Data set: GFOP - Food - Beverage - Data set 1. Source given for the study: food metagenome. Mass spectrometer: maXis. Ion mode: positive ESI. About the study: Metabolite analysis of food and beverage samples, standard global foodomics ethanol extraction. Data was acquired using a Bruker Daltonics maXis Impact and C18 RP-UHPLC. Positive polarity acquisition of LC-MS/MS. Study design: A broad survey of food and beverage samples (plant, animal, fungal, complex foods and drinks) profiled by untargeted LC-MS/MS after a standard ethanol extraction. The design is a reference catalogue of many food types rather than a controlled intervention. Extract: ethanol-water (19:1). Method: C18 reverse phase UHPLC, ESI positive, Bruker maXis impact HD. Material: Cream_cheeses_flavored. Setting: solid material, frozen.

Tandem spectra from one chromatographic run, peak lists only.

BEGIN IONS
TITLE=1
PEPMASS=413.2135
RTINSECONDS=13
198.113 21
216.123 100
217.128 15
234.132 30
235.139 6
377.189 8
413.215 21
END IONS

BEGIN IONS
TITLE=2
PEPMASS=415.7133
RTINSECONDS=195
84.044 15
183.124 10
183.150 10
200.103 19
200.150 10
201.087 18
227.114 13
255.108 16
272.134 100
273.136 16
315.177 59
375.180 43
403.177 66
404.177 15
END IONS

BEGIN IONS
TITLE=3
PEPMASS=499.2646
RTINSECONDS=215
86.098 37
133.061 100
185.166 71
195.113 44
199.107 18
213.158 38
227.103 42
246.143 23
296.162 26
324.156 98
325.158 20
411.193 21
419.168 21
429.236 21
END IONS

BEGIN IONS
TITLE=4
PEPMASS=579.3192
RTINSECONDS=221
136.076 100
169.133 24
175.118 7
181.096 34
197.128 13
264.136 7
275.103 9
292.129 28
354.212 10
369.232 8
411.235 12
421.174 14
428.261 19
541.344 15
END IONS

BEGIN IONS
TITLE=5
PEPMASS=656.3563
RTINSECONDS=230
136.076 100
169.133 28
181.097 52
197.128 13
258.109 19
264.136 12
275.101 14
292.129 62
293.128 10
421.172 26
525.311 11
566.320 9
582.336 51
583.339 12
END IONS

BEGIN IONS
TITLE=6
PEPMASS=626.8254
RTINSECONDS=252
136.075 12
185.167 6
213.161 7
217.136 6
245.131 5
270.117 8
337.225 7
521.258 6
541.006 15
560.024 5
622.024 9
623.031 71
624.035 100
625.042 10
END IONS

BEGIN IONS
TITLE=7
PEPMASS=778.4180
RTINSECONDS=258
136.076 89
169.133 20
181.097 51
197.128 21
258.109 17
292.130 100
293.129 15
421.169 54
422.176 15
568.338 23
568.837 26
730.376 16
769.440 16
778.417 55
END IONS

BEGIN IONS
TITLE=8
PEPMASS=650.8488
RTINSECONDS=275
155.081 9
173.127 18
183.149 13
201.124 29
213.085 9
230.113 100
231.115 7
245.128 9
252.133 10
300.195 18
337.223 33
365.217 17
594.323 15
609.339 14
END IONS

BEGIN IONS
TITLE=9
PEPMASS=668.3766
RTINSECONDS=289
139.039 5
145.050 4
159.110 3
173.132 4
243.138 5
245.113 52
383.275 3
431.186 3
467.205 5
485.215 4
503.223 4
540.009 6
622.029 100
623.030 18
END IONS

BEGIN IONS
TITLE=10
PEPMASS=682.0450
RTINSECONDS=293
107.087 5
136.076 10
145.047 10
146.054 5
163.060 6
189.161 8
199.146 4
301.221 5
363.091 65
364.091 6
365.106 100
366.113 9
389.039 6
622.028 12
END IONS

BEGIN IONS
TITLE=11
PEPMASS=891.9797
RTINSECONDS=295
197.130 22
227.103 56
230.116 44
296.196 38
326.169 43
331.160 38
395.266 23
475.223 77
583.326 77
584.325 29
626.353 42
707.408 43
725.421 100
726.423 37
END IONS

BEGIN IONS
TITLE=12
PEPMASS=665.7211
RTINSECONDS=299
70.066 10
86.098 9
136.077 13
169.133 11
183.148 7
197.131 9
230.112 7
231.169 15
249.158 17
258.109 10
277.157 9
405.217 16
622.029 100
623.028 17
END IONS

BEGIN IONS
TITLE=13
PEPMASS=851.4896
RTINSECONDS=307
86.097 15
169.133 46
183.149 30
211.144 28
231.169 56
324.229 20
338.136 45
409.209 56
437.203 100
438.206 24
441.307 43
550.287 38
607.310 16
630.841 16
END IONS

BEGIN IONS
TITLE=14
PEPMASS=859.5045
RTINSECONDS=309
169.134 52
183.149 26
211.145 31
231.170 66
324.227 15
338.136 43
409.208 51
437.203 100
438.208 25
441.307 46
550.288 44
607.311 17
792.454 14
812.441 14
END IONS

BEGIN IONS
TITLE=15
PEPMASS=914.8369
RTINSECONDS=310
199.107 26
227.103 63
326.172 47
340.162 35
342.183 26
453.246 49
455.266 31
475.223 85
583.326 100
584.331 30
635.353 22
638.349 30
653.363 81
654.367 23
END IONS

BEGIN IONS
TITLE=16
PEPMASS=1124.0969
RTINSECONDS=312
197.128 20
199.108 21
227.102 64
249.126 32
326.171 53
342.181 22
475.224 100
476.226 27
583.324 89
584.327 36
638.352 32
908.485 20
909.496 24
1057.537 36
END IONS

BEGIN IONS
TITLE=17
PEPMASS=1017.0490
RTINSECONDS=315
201.122 48
227.103 78
296.195 29
300.192 80
326.174 45
455.264 32
463.255 24
475.220 91
537.304 26
583.324 100
584.328 28
638.348 44
908.483 26
988.023 27
END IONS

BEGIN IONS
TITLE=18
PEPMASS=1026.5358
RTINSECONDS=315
136.074 13
173.129 31
201.123 88
217.133 15
227.105 14
296.198 10
300.191 100
301.192 19
326.173 9
340.159 13
463.254 13
464.256 12
475.222 29
709.700 12
END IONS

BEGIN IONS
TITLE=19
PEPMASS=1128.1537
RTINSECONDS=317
147.065 22
205.071 75
233.165 32
261.160 84
292.130 29
293.128 31
315.107 22
374.244 74
405.213 25
421.172 28
441.309 40
794.406 63
795.415 28
1128.154 100
END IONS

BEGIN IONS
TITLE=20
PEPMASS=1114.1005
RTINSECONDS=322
227.103 50
326.171 45
340.163 28
455.269 26
475.221 100
476.227 30
583.325 96
584.324 30
638.356 35
728.395 46
891.459 38
1032.609 34
1057.545 55
1058.544 31
END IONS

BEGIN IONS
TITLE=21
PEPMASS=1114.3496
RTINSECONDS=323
199.108 24
227.103 81
249.127 23
326.170 36
453.245 24
475.223 93
476.228 32
583.324 100
584.324 29
638.353 35
728.393 45
891.460 24
1032.604 26
1057.533 38
END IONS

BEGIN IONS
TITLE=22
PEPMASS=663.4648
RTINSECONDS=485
622.021 8
663.466 100
END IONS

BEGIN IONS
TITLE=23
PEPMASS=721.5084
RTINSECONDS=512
184.077 2
721.508 100
END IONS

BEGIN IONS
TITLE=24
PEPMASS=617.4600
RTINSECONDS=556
289.944 2
331.954 4
351.958 2
353.954 2
393.969 8
413.977 6
415.974 4
455.988 7
475.992 8
477.990 16
540.005 35
541.017 2
558.017 13
617.459 100
END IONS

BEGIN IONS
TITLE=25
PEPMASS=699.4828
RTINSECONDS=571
186.127 5
699.475 100
END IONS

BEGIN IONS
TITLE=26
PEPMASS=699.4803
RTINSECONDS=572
699.474 100
699.980 87
END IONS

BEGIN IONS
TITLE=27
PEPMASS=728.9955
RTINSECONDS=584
727.467 6
728.999 100
END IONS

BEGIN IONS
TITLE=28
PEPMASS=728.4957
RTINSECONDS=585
117.089 3
365.102 4
728.497 100
END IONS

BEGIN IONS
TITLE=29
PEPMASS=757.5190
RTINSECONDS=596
313.199 2
331.207 2
365.102 2
447.291 4
563.366 2
755.395 2
755.456 5
757.517 100
END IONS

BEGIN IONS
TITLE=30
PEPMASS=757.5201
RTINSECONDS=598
184.070 2
186.126 3
505.334 3
755.459 4
757.518 100
END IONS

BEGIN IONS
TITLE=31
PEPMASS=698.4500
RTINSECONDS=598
365.103 6
675.458 5
675.942 4
698.450 100
END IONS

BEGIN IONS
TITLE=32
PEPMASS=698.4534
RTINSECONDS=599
227.130 5
365.105 14
675.443 11
698.450 100
END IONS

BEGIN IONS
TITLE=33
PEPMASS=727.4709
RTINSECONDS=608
87.046 5
417.239 6
649.416 5
704.470 5
727.470 100
END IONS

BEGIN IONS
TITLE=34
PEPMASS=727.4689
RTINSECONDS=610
704.464 6
725.461 4
727.472 100
END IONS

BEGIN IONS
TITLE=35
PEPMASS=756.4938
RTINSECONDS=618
145.086 3
284.815 4
417.240 5
591.376 5
733.484 5
733.990 5
756.489 100
END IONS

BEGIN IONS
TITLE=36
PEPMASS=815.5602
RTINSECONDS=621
157.104 3
175.131 4
186.123 3
284.821 2
389.256 4
447.287 3
505.333 3
506.346 1
563.382 1
621.415 2
679.467 2
738.517 1
795.543 2
815.559 100
END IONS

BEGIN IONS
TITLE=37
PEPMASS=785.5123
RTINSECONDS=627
87.045 3
140.066 2
184.075 3
190.900 3
229.144 3
418.251 3
475.285 3
533.330 4
762.503 2
763.518 3
785.514 100
END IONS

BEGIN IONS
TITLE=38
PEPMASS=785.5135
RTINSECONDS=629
87.044 5
190.902 5
284.817 3
417.245 5
475.287 5
533.333 3
707.458 4
762.518 4
785.513 100
END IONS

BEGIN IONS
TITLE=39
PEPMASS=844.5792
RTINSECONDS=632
99.082 2
117.090 3
157.108 2
175.131 2
313.196 2
389.254 4
447.284 3
505.335 3
563.367 3
621.416 5
679.454 4
737.512 3
795.535 2
844.580 100
END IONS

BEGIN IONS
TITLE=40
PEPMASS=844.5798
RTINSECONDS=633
117.090 3
157.102 2
233.171 2
284.812 2
331.202 2
389.251 2
447.286 5
505.335 3
563.376 2
621.411 4
679.459 3
737.510 2
796.543 2
844.581 100
END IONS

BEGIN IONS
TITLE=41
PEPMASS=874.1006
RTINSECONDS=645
101.095 2
175.131 3
273.187 2
389.252 6
447.294 5
505.330 3
563.376 3
621.419 4
622.426 3
679.466 3
737.508 3
795.544 4
853.591 3
874.105 100
END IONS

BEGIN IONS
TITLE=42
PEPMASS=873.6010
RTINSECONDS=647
117.089 4
175.135 2
186.125 2
190.906 2
215.144 2
365.103 2
389.251 2
447.292 3
505.328 3
563.372 2
621.414 4
679.459 4
737.501 6
873.603 100
END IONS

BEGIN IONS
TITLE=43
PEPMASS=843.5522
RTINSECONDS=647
87.047 4
157.119 3
200.123 4
359.205 3
417.248 5
475.288 4
533.323 4
591.370 3
649.417 3
650.413 3
823.538 3
841.087 4
841.582 3
843.555 100
END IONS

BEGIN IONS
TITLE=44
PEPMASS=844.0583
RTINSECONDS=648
417.248 8
533.331 6
592.376 3
649.417 4
707.455 4
765.494 4
844.058 100
END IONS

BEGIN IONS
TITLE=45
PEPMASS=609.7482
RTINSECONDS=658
255.157 3
310.306 3
380.242 3
505.337 4
609.745 100
END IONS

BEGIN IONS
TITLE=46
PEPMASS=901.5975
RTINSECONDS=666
157.124 4
200.121 3
417.247 3
475.284 6
533.328 5
591.380 5
649.414 5
707.456 3
765.491 3
823.527 3
879.092 2
899.116 3
899.629 3
901.598 100
END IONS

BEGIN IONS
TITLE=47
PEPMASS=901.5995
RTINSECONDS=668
87.044 3
200.121 5
287.187 2
359.205 3
417.246 3
475.287 4
533.329 3
591.372 4
649.406 3
815.053 2
823.544 3
878.603 3
899.620 4
901.595 100
END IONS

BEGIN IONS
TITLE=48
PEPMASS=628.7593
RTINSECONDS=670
136.045 4
365.106 7
438.282 4
496.320 4
628.758 100
END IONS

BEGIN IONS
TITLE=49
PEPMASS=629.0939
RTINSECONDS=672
190.902 3
365.105 3
389.250 4
438.284 2
467.311 3
467.814 4
505.326 3
525.350 2
563.373 3
585.526 2
621.420 4
629.093 100
END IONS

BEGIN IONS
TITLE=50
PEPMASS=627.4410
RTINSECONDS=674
186.126 14
365.102 10
371.238 10
380.243 12
389.252 20
409.763 10
438.287 12
447.291 19
505.339 20
542.010 11
624.035 100
624.373 19
625.038 19
625.399 11
END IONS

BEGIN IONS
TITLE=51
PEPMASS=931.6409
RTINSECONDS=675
117.092 5
157.103 3
157.124 3
175.129 3
365.112 3
475.287 3
591.366 5
649.413 4
679.465 3
765.480 3
823.518 3
853.592 3
929.167 3
931.636 100
END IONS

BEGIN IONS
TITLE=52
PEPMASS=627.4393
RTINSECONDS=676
365.099 17
409.772 14
447.285 21
477.993 16
496.331 13
505.337 18
560.011 15
563.383 23
612.754 14
624.032 100
624.374 26
625.034 37
625.303 16
625.391 42
END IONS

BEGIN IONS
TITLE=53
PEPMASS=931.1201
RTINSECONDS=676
99.080 3
117.091 4
359.207 4
447.303 3
475.293 4
533.327 4
649.410 4
707.454 7
765.501 3
823.529 4
882.579 3
907.606 3
928.638 5
931.119 100
END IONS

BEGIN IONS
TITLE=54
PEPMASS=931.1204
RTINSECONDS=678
117.091 2
157.121 2
200.121 3
417.239 3
475.289 4
476.299 2
533.322 2
591.371 3
707.454 4
765.503 2
824.546 2
881.582 3
928.646 4
931.119 100
END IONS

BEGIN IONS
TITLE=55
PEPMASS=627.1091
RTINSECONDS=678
124.087 9
542.012 13
554.369 8
613.062 12
613.407 11
623.033 11
623.381 8
624.035 100
624.383 23
625.024 13
625.311 8
625.388 12
END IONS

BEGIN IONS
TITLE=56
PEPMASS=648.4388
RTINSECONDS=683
157.106 3
176.064 3
365.108 3
380.247 5
447.293 5
467.306 5
505.334 3
563.388 3
648.441 100
END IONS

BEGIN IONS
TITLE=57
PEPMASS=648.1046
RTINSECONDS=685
365.105 3
380.247 3
409.247 2
447.290 4
563.371 3
648.106 100
END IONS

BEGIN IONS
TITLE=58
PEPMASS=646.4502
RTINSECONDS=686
176.066 69
313.203 53
365.109 97
389.249 54
409.265 97
438.279 77
447.291 55
467.309 70
496.328 74
505.333 100
525.849 55
563.374 80
621.415 82
632.409 54
END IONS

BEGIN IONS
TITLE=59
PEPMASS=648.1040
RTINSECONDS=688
176.067 2
186.123 2
380.247 2
389.252 2
409.265 3
438.295 3
438.798 3
447.298 2
467.311 2
505.337 3
506.334 2
563.376 2
632.414 2
648.104 100
END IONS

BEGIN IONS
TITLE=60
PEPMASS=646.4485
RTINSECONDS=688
331.209 54
365.108 60
380.244 100
380.752 72
389.253 56
409.263 74
447.293 67
496.327 92
563.382 96
591.364 56
621.424 62
632.082 96
632.763 53
643.495 58
END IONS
